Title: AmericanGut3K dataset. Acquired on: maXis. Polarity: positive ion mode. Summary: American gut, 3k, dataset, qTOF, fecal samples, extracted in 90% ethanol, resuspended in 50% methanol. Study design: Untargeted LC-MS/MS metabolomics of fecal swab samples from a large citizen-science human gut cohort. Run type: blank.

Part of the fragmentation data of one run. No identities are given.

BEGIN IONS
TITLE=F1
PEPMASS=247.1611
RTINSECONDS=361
247.165 27
208.807 7
206.158 12
203.142 8
125.088 8
124.087 100
123.054 7
END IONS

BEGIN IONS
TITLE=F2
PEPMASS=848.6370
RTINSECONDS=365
848.646 85
833.811 35
833.602 58
831.620 100
829.893 50
754.978 35
743.016 40
742.521 33
583.441 38
549.229 40
546.068 67
454.998 44
440.029 38
407.262 60
397.301 40
378.167 38
369.283 40
350.881 67
308.173 48
274.048 58
235.099 35
233.175 54
226.949 38
203.122 46
199.851 73
117.090 92
END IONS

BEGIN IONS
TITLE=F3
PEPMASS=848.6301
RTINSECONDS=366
848.638 100
831.917 16
770.997 17
690.867 22
663.003 11
661.002 17
616.952 18
448.768 15
259.121 18
189.125 11
185.022 20
164.935 12
END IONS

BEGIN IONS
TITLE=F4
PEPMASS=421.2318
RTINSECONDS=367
421.228 100
352.976 6
347.189 6
324.869 5
322.154 8
321.152 8
208.859 6
146.978 8
97.052 6
END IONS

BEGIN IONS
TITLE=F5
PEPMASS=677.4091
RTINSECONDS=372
677.409 100
673.460 5
635.176 4
633.396 5
622.022 4
619.010 4
590.950 4
589.340 4
571.067 5
520.372 6
482.212 5
399.244 7
391.473 5
391.344 4
391.119 4
385.994 4
372.041 4
366.173 5
365.136 4
348.183 4
340.680 4
319.227 5
238.135 6
147.047 6
133.086 5
121.059 4
88.050 8
86.098 6
END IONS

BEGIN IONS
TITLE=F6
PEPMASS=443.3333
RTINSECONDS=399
443.335 100
441.318 4
441.252 4
441.145 5
425.339 4
401.921 6
401.142 3
391.220 3
381.071 3
377.313 3
372.964 3
341.822 5
336.966 3
303.303 5
286.945 3
255.068 5
232.175 4
200.864 4
156.173 5
END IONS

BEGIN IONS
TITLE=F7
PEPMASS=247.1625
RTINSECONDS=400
206.139 6
194.120 7
189.098 5
176.146 9
165.115 9
163.042 6
149.078 6
148.089 10
124.087 100
107.969 5
END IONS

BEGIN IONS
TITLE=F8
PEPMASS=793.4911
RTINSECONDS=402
793.498 100
790.982 8
790.580 9
790.528 8
790.245 4
789.603 4
789.563 4
779.627 4
773.081 5
770.488 5
753.331 3
748.477 5
747.497 14
689.422 4
680.378 4
585.406 4
538.643 4
466.119 5
412.936 4
403.249 7
320.208 4
319.224 5
297.206 6
285.139 4
213.165 4
143.083 7
END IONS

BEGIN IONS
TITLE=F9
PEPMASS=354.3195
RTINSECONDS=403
352.272 13
351.220 8
350.322 9
349.308 23
332.311 26
331.301 100
314.295 14
313.291 21
305.124 10
297.135 9
295.278 8
236.993 11
163.099 15
162.947 12
155.083 11
147.081 19
127.001 8
121.067 14
113.080 17
99.062 12
95.009 12
END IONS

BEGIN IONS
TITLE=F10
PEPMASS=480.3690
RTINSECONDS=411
480.369 100
478.192 6
466.383 7
465.380 33
460.923 6
457.089 6
441.824 8
414.914 5
394.900 8
313.806 8
292.217 6
283.173 16
159.078 7
133.086 13
END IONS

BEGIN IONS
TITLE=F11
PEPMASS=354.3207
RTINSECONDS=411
354.323 60
332.306 31
331.916 20
331.300 100
314.300 12
313.297 52
313.264 11
311.276 12
310.358 16
295.276 11
271.241 13
257.063 34
211.183 17
168.126 13
152.100 19
149.080 14
135.087 11
131.089 23
121.066 30
113.964 13
113.077 14
112.113 17
104.054 16
94.087 16
89.042 16
87.046 20
77.005 19
75.026 36
END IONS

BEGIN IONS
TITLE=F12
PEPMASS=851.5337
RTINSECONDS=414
851.540 100
849.585 7
848.630 6
847.585 16
809.553 6
805.528 17
748.507 12
637.253 8
516.905 6
445.250 9
399.243 11
364.085 8
358.802 6
323.199 9
305.245 5
293.008 8
255.227 7
190.118 13
164.922 10
END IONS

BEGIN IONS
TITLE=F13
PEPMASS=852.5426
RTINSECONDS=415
852.543 100
848.576 20
843.543 19
810.874 13
807.969 12
806.554 29
805.527 45
789.083 35
773.352 12
747.491 20
701.474 14
656.020 12
626.991 17
615.529 27
550.953 17
516.951 17
502.910 14
494.654 26
345.250 17
282.125 14
243.018 14
233.182 21
103.057 20
END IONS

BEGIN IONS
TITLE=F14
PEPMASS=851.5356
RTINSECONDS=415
851.539 100
848.621 8
840.592 6
824.197 4
814.857 5
806.535 9
805.524 12
805.469 4
788.016 5
769.994 8
747.486 4
736.057 4
718.081 5
701.466 5
692.283 4
686.927 5
674.752 6
637.742 7
594.103 5
563.377 5
556.948 4
323.266 7
323.126 7
313.220 7
255.165 6
236.120 5
228.919 4
87.043 12
END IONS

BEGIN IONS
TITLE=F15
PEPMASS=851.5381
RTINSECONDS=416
851.537 100
849.601 7
848.586 17
847.564 19
847.313 10
832.967 7
807.564 6
807.516 7
806.525 5
806.466 6
805.536 9
779.004 6
772.949 6
757.018 6
747.489 14
610.853 7
573.346 7
375.100 5
300.260 6
277.260 6
242.279 6
221.133 6
210.084 6
169.086 7
165.027 6
128.021 8
88.049 8
87.045 9
END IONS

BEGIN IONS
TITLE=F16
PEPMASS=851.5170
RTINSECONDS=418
848.857 27
847.587 45
838.941 38
824.468 32
806.543 100
805.522 86
771.928 23
765.508 26
675.990 22
558.399 44
475.226 25
263.139 23
217.123 42
215.063 32
184.900 22
END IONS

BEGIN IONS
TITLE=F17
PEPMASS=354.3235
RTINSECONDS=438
352.334 4
352.255 5
339.335 5
338.323 7
332.303 10
331.304 100
329.264 5
326.273 7
314.288 5
313.291 22
310.313 12
303.264 7
302.124 5
295.290 5
295.238 7
213.886 5
145.107 6
133.104 4
131.087 11
131.038 5
127.087 8
117.073 6
115.061 5
113.079 6
99.055 5
95.018 8
93.035 7
75.029 13
END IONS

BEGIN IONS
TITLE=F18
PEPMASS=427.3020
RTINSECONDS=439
427.304 100
425.495 4
410.440 5
386.809 4
374.389 7
287.206 9
284.808 13
253.152 5
221.186 9
187.109 8
159.071 8
153.126 9
151.069 7
140.978 8
133.978 8
128.062 6
END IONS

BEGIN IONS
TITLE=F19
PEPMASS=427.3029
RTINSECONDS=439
427.301 100
425.483 8
425.238 6
424.491 11
409.997 10
408.313 7
400.017 7
384.742 6
383.001 7
336.329 8
307.209 12
284.823 8
267.062 7
189.017 6
END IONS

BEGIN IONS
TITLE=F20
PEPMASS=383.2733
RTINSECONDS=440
383.277 100
381.275 10
360.863 8
355.199 6
331.824 4
328.814 7
283.284 5
252.156 5
175.151 8
157.037 4
117.093 5
END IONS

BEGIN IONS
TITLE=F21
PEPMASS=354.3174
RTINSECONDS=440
339.335 4
336.733 9
332.307 30
331.305 100
313.292 13
302.246 6
272.786 6
247.245 6
243.214 9
238.184 6
171.164 8
164.151 6
157.105 8
149.100 7
147.084 6
141.109 6
130.077 6
118.075 10
117.072 14
111.044 7
95.022 7
77.006 8
END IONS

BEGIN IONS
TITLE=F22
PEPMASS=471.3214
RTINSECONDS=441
469.320 86
444.217 100
416.306 50
404.825 40
388.170 45
339.191 38
290.916 50
284.810 55
282.817 69
261.128 55
246.998 48
236.973 64
190.890 62
139.043 71
120.083 81
97.104 81
END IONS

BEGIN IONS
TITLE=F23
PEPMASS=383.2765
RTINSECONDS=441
383.280 100
381.340 9
366.296 6
363.311 6
359.343 5
349.063 12
338.346 7
253.188 10
209.188 11
197.155 5
184.885 6
173.116 9
155.829 8
132.998 7
107.078 7
END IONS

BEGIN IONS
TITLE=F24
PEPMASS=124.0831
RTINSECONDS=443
124.087 100
124.038 11
123.965 4
END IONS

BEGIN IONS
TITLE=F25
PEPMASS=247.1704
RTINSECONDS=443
245.299 5
212.143 12
206.132 6
198.082 8
148.088 10
125.148 4
125.090 7
124.086 100
83.062 6
END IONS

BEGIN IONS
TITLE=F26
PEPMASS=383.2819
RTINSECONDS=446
381.228 67
381.002 49
379.256 64
363.310 67
337.262 100
307.258 44
265.214 49
81.070 82
END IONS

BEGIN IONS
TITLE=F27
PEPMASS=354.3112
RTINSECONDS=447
354.310 42
349.309 19
333.318 10
332.302 12
331.303 100
313.292 24
295.283 13
292.794 6
276.879 8
276.238 8
259.988 5
251.267 6
230.145 13
146.105 7
132.087 10
131.088 12
128.107 7
127.090 8
115.055 8
113.079 20
103.056 11
99.062 22
97.047 5
95.019 10
75.026 24
END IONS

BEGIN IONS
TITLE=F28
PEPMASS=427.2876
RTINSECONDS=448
425.310 61
411.300 52
384.730 82
375.733 64
362.819 48
355.271 64
313.363 55
301.070 48
291.099 61
278.925 100
228.043 64
END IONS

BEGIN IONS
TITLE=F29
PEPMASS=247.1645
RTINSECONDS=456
247.165 22
206.139 5
189.121 6
165.106 7
146.058 9
125.091 15
124.086 100
END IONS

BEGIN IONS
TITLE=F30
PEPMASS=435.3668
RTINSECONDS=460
339.288 6
324.834 7
267.178 9
220.116 8
178.965 5
145.048 7
123.941 13
116.994 15
98.984 100
END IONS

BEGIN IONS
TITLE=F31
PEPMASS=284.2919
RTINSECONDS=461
284.296 100
239.233 7
225.217 5
200.206 9
137.071 6
111.113 5
95.087 10
85.104 5
END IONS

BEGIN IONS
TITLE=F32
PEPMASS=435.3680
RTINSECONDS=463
433.382 4
420.375 5
303.277 7
298.342 4
267.174 5
213.006 6
116.998 19
98.984 100
END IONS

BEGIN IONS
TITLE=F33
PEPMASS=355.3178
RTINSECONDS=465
349.320 8
338.349 7
332.305 14
331.302 100
315.301 8
314.284 7
313.292 34
296.280 9
240.076 8
149.100 19
143.090 9
135.083 7
132.093 8
131.091 13
130.072 8
129.069 8
113.076 9
107.052 9
101.040 9
99.115 7
99.062 11
96.023 8
95.015 22
90.037 8
89.041 14
83.083 7
77.009 15
75.029 17
END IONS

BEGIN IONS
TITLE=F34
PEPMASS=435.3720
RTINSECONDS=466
433.300 12
433.154 5
387.894 4
303.219 6
268.168 6
267.178 6
250.066 4
242.031 4
231.153 5
198.011 6
169.192 7
165.167 7
165.085 5
116.994 9
113.132 4
99.113 6
98.984 100
END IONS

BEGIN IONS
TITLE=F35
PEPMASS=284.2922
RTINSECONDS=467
265.243 43
260.885 28
243.131 47
199.134 55
133.087 40
125.082 42
121.103 28
102.092 100
88.073 47
86.059 27
END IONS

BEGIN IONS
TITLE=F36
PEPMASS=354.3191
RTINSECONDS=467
354.321 38
349.304 6
332.825 8
332.306 29
331.305 100
313.295 24
312.893 6
297.849 11
295.288 7
295.055 9
245.226 7
230.052 5
173.134 6
162.095 6
159.808 9
151.106 7
147.084 9
141.161 8
141.109 8
131.087 13
128.094 6
107.968 7
99.064 7
95.019 9
89.042 9
85.045 8
77.005 20
75.027 8
END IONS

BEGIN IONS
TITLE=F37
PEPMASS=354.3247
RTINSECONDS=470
349.315 7
332.305 20
331.306 100
331.251 8
314.293 20
313.291 59
297.771 4
296.291 6
295.273 5
231.889 4
230.139 4
174.128 4
163.150 4
154.161 4
145.104 5
135.085 5
131.088 12
130.074 4
129.072 4
121.069 12
117.075 16
111.117 6
111.063 6
99.059 6
89.042 7
83.087 6
77.005 14
76.027 5
END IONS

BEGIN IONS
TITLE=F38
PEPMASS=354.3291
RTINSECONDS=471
352.358 11
352.322 5
349.293 7
332.308 20
331.299 100
314.295 8
313.292 19
308.901 5
289.803 7
241.198 7
215.887 11
149.098 6
145.101 8
141.112 9
119.055 6
113.078 27
107.051 8
101.041 6
89.042 22
85.099 10
85.049 8
75.028 8
END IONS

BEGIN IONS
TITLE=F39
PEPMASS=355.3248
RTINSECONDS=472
335.295 6
333.311 9
332.311 17
331.302 100
329.780 8
328.079 6
327.181 7
326.739 7
316.309 6
313.293 42
303.307 6
295.281 17
248.213 6
159.119 7
139.152 6
131.088 15
129.072 8
121.068 7
119.076 10
117.072 17
111.114 6
99.060 5
98.107 6
95.017 5
79.025 9
78.005 6
77.005 7
75.028 8
END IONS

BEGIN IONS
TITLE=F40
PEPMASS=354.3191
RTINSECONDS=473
354.319 59
349.315 8
338.308 6
333.312 7
332.310 18
331.301 100
331.205 4
314.304 9
313.292 26
312.155 4
261.222 3
167.127 3
155.125 4
149.100 4
147.086 10
131.090 13
129.068 7
127.099 6
122.865 4
117.072 15
115.057 4
113.022 3
111.118 8
107.054 4
101.043 3
99.061 4
97.099 4
79.022 4
END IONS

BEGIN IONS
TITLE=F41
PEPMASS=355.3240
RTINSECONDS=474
353.281 10
350.313 7
334.309 7
333.295 11
332.311 30
331.300 100
331.266 10
328.157 8
315.298 7
314.284 10
313.295 62
310.309 17
295.289 12
272.228 9
254.861 8
189.160 9
147.085 8
131.088 13
121.067 11
117.068 11
113.078 10
111.063 13
97.061 8
95.017 13
91.057 10
79.013 8
77.007 27
75.025 9
END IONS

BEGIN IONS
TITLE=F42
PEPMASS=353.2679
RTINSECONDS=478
338.345 9
337.837 8
334.188 7
333.313 9
332.304 5
331.301 100
314.293 22
313.292 26
295.280 6
263.106 9
252.201 7
251.272 9
231.169 8
166.052 11
153.111 6
138.055 7
131.089 14
121.069 6
121.028 8
111.118 9
111.063 10
99.063 21
91.060 10
87.024 7
83.052 8
77.004 20
END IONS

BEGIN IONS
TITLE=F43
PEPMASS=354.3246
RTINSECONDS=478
349.343 6
338.337 11
332.309 23
332.275 6
331.305 100
318.217 11
313.285 12
313.244 10
310.182 10
295.280 15
271.247 7
268.198 7
226.175 11
216.152 7
192.113 8
171.145 10
131.091 13
130.071 8
129.076 7
127.110 6
113.077 19
109.103 11
105.074 7
101.044 7
95.014 16
83.084 8
77.006 15
75.025 13
END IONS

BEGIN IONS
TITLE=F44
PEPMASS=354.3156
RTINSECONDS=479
354.319 46
350.314 4
332.305 27
331.303 100
330.835 6
330.660 4
314.295 11
313.287 21
296.283 6
290.900 4
289.687 5
286.196 4
283.250 4
249.227 4
247.208 4
165.093 4
139.144 4
139.113 4
132.089 4
131.079 8
127.097 9
125.127 4
117.068 4
104.056 5
103.058 5
96.016 3
95.080 5
81.072 7
END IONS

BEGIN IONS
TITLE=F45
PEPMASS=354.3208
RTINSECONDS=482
354.320 41
352.355 6
333.309 14
332.301 31
331.302 100
313.291 23
312.026 9
308.894 9
278.193 6
268.236 10
263.091 9
253.290 5
245.230 6
223.083 11
147.084 12
145.115 11
139.154 8
135.082 6
131.087 5
126.072 7
121.065 8
117.073 7
113.080 9
113.058 5
113.026 8
101.041 12
100.063 7
77.004 20
END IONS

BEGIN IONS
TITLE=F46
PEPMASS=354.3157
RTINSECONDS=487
354.320 62
352.274 6
349.313 9
340.823 7
332.303 58
331.302 100
314.275 5
313.288 48
313.229 6
311.276 7
295.274 9
293.265 6
293.165 6
285.259 5
276.887 8
269.058 5
248.195 8
231.216 9
147.086 8
139.076 6
117.073 17
113.080 15
107.049 5
101.043 12
99.062 12
95.016 13
77.005 33
75.024 5
END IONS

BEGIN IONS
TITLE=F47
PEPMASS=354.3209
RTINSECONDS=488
354.324 12
349.312 10
333.309 5
332.317 7
331.304 100
321.815 4
314.290 8
313.294 14
295.282 5
178.171 12
178.034 5
155.184 8
127.102 9
125.077 7
119.088 9
119.046 8
113.077 5
101.041 6
97.042 8
76.028 6
END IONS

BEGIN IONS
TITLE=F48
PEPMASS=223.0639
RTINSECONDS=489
223.062 100
209.016 17
207.034 70
205.186 33
205.072 17
200.975 36
197.072 23
190.042 28
180.965 22
159.906 21
155.974 19
153.959 21
149.134 42
END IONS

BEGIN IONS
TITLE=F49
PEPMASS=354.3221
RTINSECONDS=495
354.319 43
349.306 9
332.305 28
331.913 9
331.303 100
331.219 6
331.072 9
326.849 10
322.718 6
314.292 9
313.291 39
311.373 7
305.276 8
265.215 7
257.209 8
229.186 11
207.173 7
206.064 10
179.036 8
149.095 9
143.141 6
135.086 11
131.091 8
127.094 10
99.059 7
89.038 6
86.098 7
75.026 7
END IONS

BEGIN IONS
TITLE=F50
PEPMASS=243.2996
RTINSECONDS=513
239.781 13
200.078 17
107.084 23
85.103 100
END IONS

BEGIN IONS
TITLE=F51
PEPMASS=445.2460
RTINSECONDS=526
443.334 100
443.300 33
443.255 26
442.358 9
430.086 21
429.950 11
399.231 20
383.204 11
361.033 9
360.026 9
341.188 11
297.273 15
209.114 13
204.181 11
165.070 14
149.043 14
141.125 11
139.078 32
127.144 21
98.066 15
END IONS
